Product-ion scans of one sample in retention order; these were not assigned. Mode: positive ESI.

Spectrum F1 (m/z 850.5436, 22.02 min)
M/Z | Int.
---: | ---:
123.1168 | 91
166.1589 | 118
202.1071 | 73
245.1494 | 26
284.1855 | 121
285.1808 | 172
327.2273 | 19
367.2593 | 65
485.2858 | 96
528.3277 | 23
567.3636 | 152
568.3585 | 51
650.4363 | 35
728.4333 | 35
763.4624 | 38
768.4630 | 797
794.4786 | 33
850.5414 | 1000

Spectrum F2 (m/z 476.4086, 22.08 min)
M/Z | Int.
---: | ---:
209.1673 | 47
235.2636 | 34
347.3798 | 21
363.3885 | 46
364.3459 | 1000
365.3318 | 116
369.2628 | 47
403.3527 | 63
413.3359 | 25
415.3220 | 39
420.3838 | 66
433.2965 | 83
441.4477 | 44
457.4940 | 22
458.5014 | 179
459.3543 | 456
460.4836 | 37
467.9180 | 23

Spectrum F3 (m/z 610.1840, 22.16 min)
M/Z | Int.
---: | ---:
149.0448 | 197
167.0553 | 58
221.0841 | 279
225.0427 | 33
239.0947 | 183
266.9986 | 39
281.0511 | 131
285.0095 | 364
299.0617 | 248
344.9761 | 58
355.0697 | 1000
400.9845 | 124
415.0361 | 93
418.9953 | 87

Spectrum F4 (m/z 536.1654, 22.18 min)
M/Z | Int.
---: | ---:
104.1071 | 46
149.0448 | 501
167.0554 | 159
184.0732 | 103
221.0842 | 96
223.0634 | 108
225.0427 | 32
239.0945 | 69
281.0511 | 586
299.0617 | 1000
326.9659 | 44
341.0177 | 87
344.9762 | 223
355.0693 | 20
359.0284 | 164
415.0364 | 448
503.1070 | 25

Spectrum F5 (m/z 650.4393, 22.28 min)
M/Z | Int.
---: | ---:
149.0247 | 34
184.0322 | 997
307.2528 | 350
439.2586 | 23
632.7446 | 87
633.5533 | 1000
634.1898 | 42

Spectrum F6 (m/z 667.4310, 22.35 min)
M/Z | Int.
---: | ---:
475.3519 | 130
534.9856 | 128
551.4810 | 186
573.6746 | 120
579.4930 | 158
582.2827 | 127
591.5654 | 130
593.3903 | 276
607.4658 | 512
608.6526 | 187
609.6152 | 844
611.4175 | 161
623.4187 | 161
631.5921 | 234
632.5021 | 225
649.4604 | 1000
650.6379 | 226
659.0482 | 254

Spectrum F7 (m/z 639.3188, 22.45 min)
M/Z | Int.
---: | ---:
369.2088 | 118
433.2218 | 34
583.3644 | 295
611.4035 | 1000
612.0981 | 36
621.4373 | 60

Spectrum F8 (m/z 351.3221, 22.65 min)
M/Z | Int.
---: | ---:
127.0425 | 78
149.1845 | 44
203.2170 | 26
207.1964 | 31
225.2584 | 27
229.2792 | 35
237.2271 | 25
239.2720 | 567
240.2323 | 45
277.3291 | 50
281.2581 | 25
291.3581 | 53
293.3282 | 37
305.2667 | 58
309.3286 | 28
315.3793 | 128
333.3328 | 1000
334.3589 | 135

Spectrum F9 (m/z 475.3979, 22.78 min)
M/Z | Int.
---: | ---:
209.1200 | 40
321.2961 | 266
363.3228 | 1000
364.2612 | 38
403.4139 | 88
419.2945 | 55
457.4256 | 52
460.4182 | 205

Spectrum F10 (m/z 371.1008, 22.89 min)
M/Z | Int.
---: | ---:
98.9758 | 80
106.0863 | 418
149.0449 | 72
149.0594 | 63
266.9985 | 117
268.1771 | 114
270.2425 | 112
282.2791 | 380
285.0094 | 1000
299.0618 | 77
309.2102 | 113
309.2786 | 141
310.2833 | 86
313.1809 | 78
315.1582 | 100
325.2161 | 594
352.3174 | 56
355.0696 | 307

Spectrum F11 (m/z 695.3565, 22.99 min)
M/Z | Int.
---: | ---:
184.0655 | 85
308.2850 | 94
439.4265 | 94
571.6863 | 98
579.4218 | 76
607.5410 | 81
621.4821 | 129
635.5338 | 301
637.6667 | 140
639.4203 | 459
646.2773 | 99
651.4495 | 92
662.4520 | 70
663.5284 | 113
676.9955 | 400
677.7088 | 1000
678.6634 | 451
687.1163 | 150

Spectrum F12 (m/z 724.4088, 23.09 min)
M/Z | Int.
---: | ---:
535.5690 | 168
562.1241 | 200
575.5947 | 134
625.7573 | 139
637.4138 | 349
647.7159 | 151
661.5662 | 260
664.3666 | 152
665.5997 | 125
666.5913 | 191
674.7120 | 280
675.6476 | 725
677.8800 | 157
690.6870 | 994
692.5891 | 357
705.6783 | 295
706.6106 | 1000
707.7018 | 710

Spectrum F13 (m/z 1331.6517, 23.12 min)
M/Z | Int.
---: | ---:
341.7760 | 565
487.5265 | 320
543.5490 | 294
983.7806 | 544
1013.9321 | 561
1027.0023 | 709
1103.9038 | 449
1105.7422 | 260
1115.3292 | 863
1129.7421 | 300
1146.9037 | 302
1219.8704 | 336
1257.9250 | 1000
1260.2982 | 380
1272.1106 | 345
1274.8301 | 302
1285.2540 | 489
1294.5010 | 344

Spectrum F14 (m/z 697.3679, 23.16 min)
M/Z | Int.
---: | ---:
158.0915 | 36
211.0131 | 39
273.8506 | 41
282.2194 | 48
293.7142 | 48
322.9074 | 48
327.2510 | 44
329.6700 | 46
333.1804 | 44
393.0877 | 77
525.1741 | 372
532.0417 | 46
581.2413 | 1000
582.2447 | 58
619.6976 | 35
637.3030 | 299
659.2845 | 297

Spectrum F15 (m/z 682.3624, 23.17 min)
M/Z | Int.
---: | ---:
337.0233 | 92
393.0862 | 184
469.1172 | 51
525.1800 | 405
581.2420 | 1000
637.3043 | 138

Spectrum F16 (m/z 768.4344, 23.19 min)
M/Z | Int.
---: | ---:
602.8680 | 187
627.6716 | 925
637.4623 | 146
659.4573 | 438
663.3044 | 139
665.9933 | 169
668.5587 | 239
697.7493 | 236
708.5754 | 292
709.6421 | 180
725.8468 | 328
733.7225 | 512
738.9254 | 148
746.6185 | 297
749.6631 | 147
750.6255 | 549
751.6913 | 1000
760.2688 | 242

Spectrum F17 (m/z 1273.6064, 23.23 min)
M/Z | Int.
---: | ---:
469.2912 | 27
525.2375 | 137
581.3978 | 417
637.4221 | 1000

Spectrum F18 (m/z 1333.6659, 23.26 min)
M/Z | Int.
---: | ---:
269.1771 | 256
594.0849 | 257
603.3911 | 278
659.4888 | 381
697.6143 | 250
763.7168 | 269
868.0922 | 475
874.6726 | 281
911.7955 | 226
974.7218 | 236
1198.8142 | 203
1236.3232 | 275
1270.0541 | 230
1274.2366 | 221
1290.2194 | 495
1293.8152 | 465
1309.0880 | 1000
1310.6736 | 724

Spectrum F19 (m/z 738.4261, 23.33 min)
M/Z | Int.
---: | ---:
307.3687 | 106
576.9573 | 133
637.4233 | 1000
658.1584 | 125
659.4740 | 170
664.5676 | 147
677.8939 | 85
681.4032 | 104
682.4579 | 274
685.5396 | 97
689.8246 | 130
693.6301 | 208
697.2965 | 132
704.6821 | 156
706.7854 | 165
719.3446 | 100
720.4991 | 658
721.6775 | 696

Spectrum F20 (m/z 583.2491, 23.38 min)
M/Z | Int.
---: | ---:
147.1169 | 162
148.1203 | 100
239.0469 | 132
240.0502 | 86
296.1132 | 44
337.0241 | 619
338.0275 | 463
339.0288 | 128
393.0866 | 484
394.0899 | 623
395.0921 | 158
469.1176 | 122
470.1212 | 340
471.1235 | 105
525.1811 | 148
526.1840 | 1000
527.1866 | 372
583.2496 | 364

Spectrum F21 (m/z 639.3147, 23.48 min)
M/Z | Int.
---: | ---:
337.0237 | 30
338.0276 | 31
339.0287 | 22
393.0865 | 44
394.0899 | 77
395.0922 | 72
470.1216 | 20
471.1241 | 28
525.1761 | 27
526.1840 | 164
527.1867 | 308
582.2466 | 226
583.2495 | 1000
639.3122 | 168

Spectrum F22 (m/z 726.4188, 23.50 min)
M/Z | Int.
---: | ---:
90.0550 | 91
90.0916 | 49
184.0732 | 1000
320.6540 | 33
469.0855 | 33
509.1250 | 43
525.1571 | 104
526.1697 | 52
542.4904 | 51
550.6944 | 26
581.2425 | 179
593.3073 | 34
637.3076 | 177
659.2876 | 118
660.2967 | 47
699.2260 | 238

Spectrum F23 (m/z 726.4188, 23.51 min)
M/Z | Int.
---: | ---:
627.8258 | 275
628.7057 | 132
637.5626 | 1000
638.5984 | 125
666.6864 | 361
667.5271 | 146
668.5483 | 119
676.7891 | 102
677.6854 | 205
690.7513 | 101
691.5759 | 105
692.7412 | 180
694.6868 | 139
699.4003 | 287
700.2819 | 109
707.6906 | 117
708.6821 | 570
709.6812 | 279

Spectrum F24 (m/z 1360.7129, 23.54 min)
M/Z | Int.
---: | ---:
479.8710 | 314
514.8304 | 572
724.4990 | 196
835.5693 | 353
837.5958 | 212
881.2777 | 332
911.8713 | 305
1064.5605 | 288
1097.9753 | 265
1158.9884 | 771
1164.5431 | 197
1181.5586 | 834
1230.9595 | 185
1274.0164 | 280
1303.3289 | 224
1310.5525 | 1000
1333.4382 | 832
1343.5072 | 343

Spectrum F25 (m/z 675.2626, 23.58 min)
M/Z | Int.
---: | ---:
184.0971 | 499
525.0608 | 126
543.6206 | 107
561.6696 | 197
562.6904 | 118
575.4666 | 102
587.4874 | 125
615.6588 | 222
616.5583 | 145
617.5878 | 152
619.4236 | 115
631.6664 | 112
640.5725 | 117
642.6559 | 98
643.5046 | 169
656.6639 | 294
657.6805 | 1000
658.6611 | 194

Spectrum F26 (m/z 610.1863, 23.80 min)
M/Z | Int.
---: | ---:
149.0448 | 170
167.0553 | 48
184.0732 | 23
221.0841 | 252
225.0429 | 26
239.0947 | 167
266.9988 | 31
281.0511 | 131
285.0096 | 292
292.2020 | 118
299.0617 | 218
344.9763 | 50
355.0698 | 1000
376.2593 | 62
400.9847 | 100
415.0364 | 96
418.9953 | 74
489.0559 | 20

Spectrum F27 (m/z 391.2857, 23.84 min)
M/Z | Int.
---: | ---:
149.0196 | 448
167.0397 | 99
195.2290 | 27
251.0811 | 1000
261.1798 | 114
279.1806 | 568
307.3840 | 38
335.3445 | 29
355.3749 | 26
373.3722 | 231
374.2597 | 24

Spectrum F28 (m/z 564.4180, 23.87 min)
M/Z | Int.
---: | ---:
480.4307 | 1000
481.3995 | 120
505.4453 | 21
508.4464 | 422
509.4102 | 42
546.5248 | 64
547.4395 | 47

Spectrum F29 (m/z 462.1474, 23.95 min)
M/Z | Int.
---: | ---:
109.1011 | 190
122.0746 | 74
123.0804 | 1000
123.1167 | 219
151.1465 | 79
261.2180 | 110
293.2077 | 163
321.2718 | 83
341.0184 | 295
350.2637 | 217
359.0284 | 384
368.8598 | 97
419.2000 | 91
443.3383 | 117
444.3868 | 404
460.0650 | 95

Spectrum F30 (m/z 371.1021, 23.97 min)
M/Z | Int.
---: | ---:
95.0857 | 42
99.0804 | 41
106.0863 | 66
149.0449 | 99
151.0392 | 37
155.1438 | 63
161.0952 | 36
167.0555 | 43
183.1740 | 61
217.1234 | 35
266.9998 | 122
281.0514 | 73
282.2815 | 45
285.0097 | 1000
299.0611 | 84
309.2784 | 43
352.3888 | 49
355.0704 | 129

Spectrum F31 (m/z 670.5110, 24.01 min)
M/Z | Int.
---: | ---:
283.2744 | 306
283.9441 | 23
613.4191 | 43
614.3907 | 277
636.7107 | 21
653.5874 | 1000
654.2523 | 29

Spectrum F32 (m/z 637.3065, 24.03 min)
M/Z | Int.
---: | ---:
337.0240 | 68
393.0865 | 154
469.1174 | 45
525.1806 | 393
581.2423 | 1000
637.3049 | 140

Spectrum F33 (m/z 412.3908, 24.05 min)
M/Z | Int.
---: | ---:
106.8965 | 116
109.1010 | 109
123.1170 | 157
131.0856 | 102
141.0697 | 1000
144.0528 | 91
159.0803 | 571
175.0132 | 161
204.1438 | 92
211.0513 | 134
227.0466 | 699
239.0468 | 347
257.0578 | 310
271.0898 | 118
304.1121 | 105
363.0872 | 88
376.3187 | 174
394.3765 | 180

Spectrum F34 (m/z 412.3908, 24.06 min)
M/Z | Int.
---: | ---:
280.2824 | 69
299.2712 | 83
301.2977 | 80
324.3979 | 90
335.3246 | 70
342.1629 | 75
349.2175 | 93
352.3435 | 191
355.3060 | 88
366.3617 | 161
369.3578 | 89
370.2518 | 120
377.4673 | 263
380.4279 | 121
393.4795 | 179
395.4127 | 1000
396.4771 | 77
404.0359 | 83

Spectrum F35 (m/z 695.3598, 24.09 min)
M/Z | Int.
---: | ---:
184.1342 | 165
571.6569 | 105
597.7358 | 116
632.5086 | 124
635.5474 | 1000
636.3569 | 290
637.6294 | 252
639.5099 | 100
645.9037 | 155
659.4835 | 155
660.6614 | 155
661.6637 | 249
663.6329 | 153
676.8063 | 242
677.5337 | 549
678.6055 | 609
686.9252 | 630
687.5491 | 99

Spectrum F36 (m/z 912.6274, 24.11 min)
M/Z | Int.
---: | ---:
227.2033 | 858
340.0944 | 47
359.3942 | 39
441.3531 | 32
475.3802 | 29
513.3484 | 26
538.2703 | 91
539.2089 | 27
546.4598 | 25
619.6762 | 26
669.7094 | 30
811.9630 | 34
825.7527 | 60
851.6698 | 25
853.0575 | 40
872.2085 | 41
894.7561 | 110
895.7755 | 1000

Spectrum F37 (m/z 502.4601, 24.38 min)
M/Z | Int.
---: | ---:
140.1673 | 53
251.1771 | 34
277.2004 | 21
363.3429 | 401
389.4031 | 90
390.3889 | 1000
391.4439 | 25
484.4297 | 37
485.3946 | 96

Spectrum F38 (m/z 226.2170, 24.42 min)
M/Z | Int.
---: | ---:
100.0844 | 208
109.0235 | 27
121.9892 | 53
128.1186 | 28
141.1726 | 209
150.1769 | 272
152.8088 | 35
155.1845 | 20
156.1627 | 56
166.1059 | 250
167.1482 | 1000
180.2116 | 95
182.1268 | 21
183.0998 | 34
190.0618 | 34
193.1528 | 29
208.2667 | 449

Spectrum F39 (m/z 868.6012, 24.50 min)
M/Z | Int.
---: | ---:
207.9787 | 50
227.1764 | 1000
309.2390 | 132
359.3722 | 31
431.2947 | 43
475.3139 | 36
487.5628 | 32
531.4288 | 33
542.3995 | 60
613.5015 | 54
661.7807 | 55
683.7919 | 73
781.7937 | 93
783.5686 | 86
807.6233 | 71
832.8438 | 32
850.8688 | 115
851.6879 | 737

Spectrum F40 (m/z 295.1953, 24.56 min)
M/Z | Int.
---: | ---:
113.1403 | 40
137.1359 | 40
141.1487 | 23
149.0296 | 23
151.1498 | 80
155.1934 | 26
165.1765 | 120
183.1897 | 41
193.1636 | 69
207.1689 | 113
211.2675 | 41
221.2672 | 56
235.1521 | 86
239.0152 | 37
249.2654 | 92
253.2104 | 37
259.2861 | 115
277.3465 | 1000

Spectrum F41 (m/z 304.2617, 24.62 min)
M/Z | Int.
---: | ---:
116.1321 | 128
121.1357 | 82
149.0390 | 75
177.1907 | 97
201.1300 | 103
206.1711 | 82
217.2242 | 189
218.1155 | 143
220.2592 | 190
231.0914 | 121
244.1527 | 157
247.2700 | 81
248.2174 | 75
257.2911 | 74
276.2339 | 101
285.2909 | 174
286.1897 | 1000
287.1654 | 513

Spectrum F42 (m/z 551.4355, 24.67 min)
M/Z | Int.
---: | ---:
104.1071 | 48
184.0732 | 131
185.0769 | 30
295.1942 | 916
313.2050 | 1000
331.2152 | 73

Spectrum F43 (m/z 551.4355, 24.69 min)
M/Z | Int.
---: | ---:
295.2749 | 1000
313.1611 | 28
533.5168 | 99
534.3196 | 28

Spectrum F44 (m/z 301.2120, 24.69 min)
M/Z | Int.
---: | ---:
95.0859 | 7
119.0857 | 6
121.1014 | 7
133.1005 | 8
135.0806 | 9
135.1167 | 6
147.1164 | 6
161.1328 | 6
175.1116 | 6
175.1483 | 7
189.1272 | 5
240.2323 | 10
282.3157 | 7
301.2114 | 1000

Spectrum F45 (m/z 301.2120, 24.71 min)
M/Z | Int.
---: | ---:
135.1310 | 104
161.1014 | 136
163.2002 | 117
175.1329 | 235
179.1636 | 104
189.1372 | 244
203.2412 | 121
205.1592 | 169
217.2556 | 237
219.1826 | 155
240.2654 | 147
245.2053 | 180
255.2281 | 131
265.1515 | 107
270.2996 | 163
273.3011 | 116
283.2341 | 1000
284.1470 | 150

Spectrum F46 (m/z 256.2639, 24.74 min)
M/Z | Int.
---: | ---:
136.9128 | 40
149.1722 | 70
150.0994 | 44
154.1299 | 32
157.1963 | 47
165.1814 | 37
170.1720 | 72
172.2225 | 68
183.0714 | 77
194.2335 | 106
196.2306 | 357
198.1960 | 137
214.1276 | 113
220.2146 | 101
221.1733 | 474
228.1969 | 47
238.2115 | 1000
239.1993 | 969

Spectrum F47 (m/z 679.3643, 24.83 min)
M/Z | Int.
---: | ---:
133.0858 | 20
184.0732 | 1000
185.0768 | 102
309.2785 | 69

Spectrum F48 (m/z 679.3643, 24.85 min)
M/Z | Int.
---: | ---:
184.0789 | 1000
185.1216 | 94
401.3727 | 52
422.3740 | 55
505.5143 | 46
603.4775 | 46
617.6401 | 46
618.7641 | 50
619.6290 | 60
620.8772 | 103
621.5095 | 184
623.5709 | 45
634.1187 | 57
641.6758 | 48
647.6293 | 47
660.7053 | 158
661.6221 | 672
662.6631 | 393

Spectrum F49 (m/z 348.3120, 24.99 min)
M/Z | Int.
---: | ---:
90.0629 | 387
113.0597 | 440
128.1072 | 419
130.9066 | 307
146.9057 | 292
151.0970 | 750
169.0849 | 511
236.2144 | 296
273.0374 | 307
276.0774 | 324
306.3543 | 268
330.2789 | 1000
335.1848 | 336
345.3134 | 325

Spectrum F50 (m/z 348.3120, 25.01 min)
M/Z | Int.
---: | ---:
89.0823 | 93
133.1064 | 111
134.0716 | 64
151.0717 | 643
152.1736 | 271
177.2220 | 55
191.2226 | 77
221.2000 | 58
244.1268 | 59
264.0984 | 82
286.3351 | 313
292.3083 | 144
303.2731 | 78
305.0943 | 68
313.3002 | 232
320.3685 | 96
330.3832 | 928
331.2233 | 1000

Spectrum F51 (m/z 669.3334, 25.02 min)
M/Z | Int.
---: | ---:
181.0260 | 106
245.0936 | 36
283.1095 | 32
301.1565 | 85
313.1201 | 75
369.1827 | 712
501.1438 | 39
557.2066 | 348
613.2692 | 1000
669.3315 | 415

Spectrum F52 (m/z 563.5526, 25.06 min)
M/Z | Int.
---: | ---:
247.2633 | 21
265.2729 | 33
282.2797 | 1000
283.1801 | 42
295.2993 | 48
363.0958 | 28
487.4907 | 30
501.5102 | 32
503.4416 | 73
504.7006 | 28
505.5355 | 46
518.4916 | 20
519.5128 | 20
527.6244 | 28
528.5812 | 24
545.4867 | 237
546.6393 | 96

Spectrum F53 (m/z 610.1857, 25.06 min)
M/Z | Int.
---: | ---:
149.0449 | 156
167.0554 | 54
221.0842 | 249
225.0428 | 26
239.0948 | 164
266.9992 | 27
281.0512 | 129
285.0097 | 288
299.0618 | 224
310.2822 | 27
344.9764 | 50
355.0699 | 1000
371.2641 | 79
372.2668 | 24
400.9847 | 109
415.0365 | 102
418.9955 | 77
526.3613 | 24

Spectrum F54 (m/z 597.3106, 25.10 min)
M/Z | Int.
---: | ---:
340.3298 | 150
341.3649 | 145
365.2872 | 115
367.3313 | 110
369.2768 | 106
503.5186 | 118
508.6583 | 105
520.7653 | 123
523.6002 | 237
536.7525 | 116
537.5517 | 477
539.5371 | 252
541.3828 | 574
561.5707 | 170
565.5417 | 111
578.6945 | 398
579.5178 | 1000
580.4209 | 286

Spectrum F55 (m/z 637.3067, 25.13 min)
M/Z | Int.
---: | ---:
184.0735 | 20
337.0241 | 66
393.0865 | 153
469.1174 | 46
525.1806 | 385
581.2426 | 1000
637.3054 | 148

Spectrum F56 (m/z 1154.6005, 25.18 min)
M/Z | Int.
---: | ---:
372.2578 | 338
454.3592 | 322
549.5521 | 461
550.2639 | 308
568.7053 | 393
736.7732 | 366
796.5331 | 442
808.8430 | 433
834.8250 | 550
940.8037 | 722
1028.7726 | 601
1067.8079 | 616
1069.7987 | 893
1095.0347 | 305
1096.4749 | 419
1107.9730 | 838
1137.0659 | 738
1137.7118 | 1000

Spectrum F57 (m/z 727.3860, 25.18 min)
M/Z | Int.
---: | ---:
92.1283 | 21
146.9811 | 46
184.0732 | 215
234.9131 | 21
266.8345 | 21
369.1825 | 332
424.0401 | 24
445.8766 | 25
512.5955 | 21
543.3965 | 62
543.4988 | 31
544.4110 | 34
544.5059 | 28
557.2051 | 144
613.2687 | 1000
669.3317 | 804
681.8902 | 22

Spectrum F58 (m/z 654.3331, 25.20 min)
M/Z | Int.
---: | ---:
117.0546 | 110
133.0858 | 109
140.1434 | 166
184.0738 | 58
227.2005 | 55
283.2635 | 469
301.2120 | 74
309.2790 | 803
310.2823 | 1000
311.2853 | 618
389.2892 | 176
485.3845 | 66
486.4286 | 167
501.4146 | 170
515.4319 | 45
542.4403 | 294
582.5194 | 141
597.5027 | 74

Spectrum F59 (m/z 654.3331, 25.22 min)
M/Z | Int.
---: | ---:
283.3188 | 63
309.3462 | 71
310.3736 | 74
311.2787 | 33
486.5960 | 47
501.5873 | 48
542.6275 | 160
580.5293 | 40
582.7357 | 25
594.0474 | 22
596.5065 | 50
597.6672 | 45
598.4307 | 21
635.5615 | 22
636.6761 | 390
637.5049 | 1000
639.8525 | 23

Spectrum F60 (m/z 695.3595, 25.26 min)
M/Z | Int.
---: | ---:
309.3557 | 160
439.2765 | 200
506.4688 | 174
571.6979 | 156
580.5858 | 175
597.6129 | 199
619.5333 | 314
621.6010 | 466
622.5742 | 188
632.6200 | 173
635.6618 | 424
636.6078 | 203
637.6098 | 341
649.5936 | 222
660.6771 | 179
677.1042 | 1000
677.7584 | 566
678.6769 | 682

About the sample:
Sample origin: Homo sapiens
MS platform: LTQ Orbitrap Velos
Study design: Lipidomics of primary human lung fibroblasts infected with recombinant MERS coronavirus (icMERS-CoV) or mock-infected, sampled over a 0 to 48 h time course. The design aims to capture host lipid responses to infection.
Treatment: mock infection (control)
Material: primary lung fibroblasts
Time: 48 h
Method: lipidomics LC-MS/MS, HSST3 column, positive mode
Study: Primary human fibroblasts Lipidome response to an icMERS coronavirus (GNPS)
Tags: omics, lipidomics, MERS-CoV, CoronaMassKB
